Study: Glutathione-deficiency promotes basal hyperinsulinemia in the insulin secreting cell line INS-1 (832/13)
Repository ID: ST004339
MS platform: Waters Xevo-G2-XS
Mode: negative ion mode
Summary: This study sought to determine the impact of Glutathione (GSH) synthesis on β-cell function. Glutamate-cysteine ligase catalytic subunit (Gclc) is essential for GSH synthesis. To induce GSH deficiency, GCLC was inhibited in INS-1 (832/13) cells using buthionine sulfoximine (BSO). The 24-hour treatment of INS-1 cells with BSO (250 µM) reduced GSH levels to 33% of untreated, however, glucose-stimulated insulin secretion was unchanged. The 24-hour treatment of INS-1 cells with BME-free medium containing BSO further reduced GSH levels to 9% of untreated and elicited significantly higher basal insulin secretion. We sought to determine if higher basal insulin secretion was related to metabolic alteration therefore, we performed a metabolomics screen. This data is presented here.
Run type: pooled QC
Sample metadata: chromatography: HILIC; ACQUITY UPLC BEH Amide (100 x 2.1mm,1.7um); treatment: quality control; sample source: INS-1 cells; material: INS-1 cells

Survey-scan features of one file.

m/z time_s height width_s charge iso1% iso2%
475.318 43 1.4e6 1 1 21 6
293.176 43 1.3e6 2 1 14 -
353.048 43 8.8e5 1 1 17 -
236.104 43 8.1e5 2 - - -
749.524 43 7.8e5 1 - - -
501.336 43 7.6e5 1 1 24 -
503.352 43 6.8e5 1 1 23 -
747.795 43 5.2e5 2 - - -
529.269 43 4.8e5 1 1 20 7
157.122 43 3.9e5 1 - - -
473.302 43 2.3e5 1 1 26 -
555.282 43 2.1e5 2 1 29 -
271.229 43 2.1e5 3 1 18 -
309.169 43 1.7e5 2 1 22 -
547.321 43 1.7e5 1 1 33 25
433.332 43 1.5e5 1 1 24 -
497.167 43 1.4e5 1 - - -
220.146 43 1.4e5 2 - - -
515.252 43 1.1e5 1 - - -
543.280 43 1.1e5 2 - - -
248.079 44 1.2e6 2 2 23 -
221.153 44 5.1e5 2 - - -
523.317 44 2.4e5 3 1 44 -
255.088 44 1.5e5 2 2 22 -
249.077 44 1.2e5 1 - - -
950.689 44 5.9e5 1 1 54 -
924.670 44 5.5e5 1 1 49 -
948.670 44 2.4e5 1 1 51 -
953.705 44 1.6e5 1 - - -
928.703 44 1.6e5 1 1 43 -
772.528 44 3.4e6 2 - - -
852.576 44 8.8e5 5 1 41 -
794.566 44 5.8e5 4 - - -
854.591 44 4.9e5 6 1 39 17
850.561 44 3.7e5 2 1 42 -
864.576 44 2.9e5 4 1 45 -
878.593 44 2.1e5 5 1 47 -
876.576 44 1.8e5 2 - - -
892.608 44 1.5e5 5 - - -
851.566 44 1.5e5 10 - - -
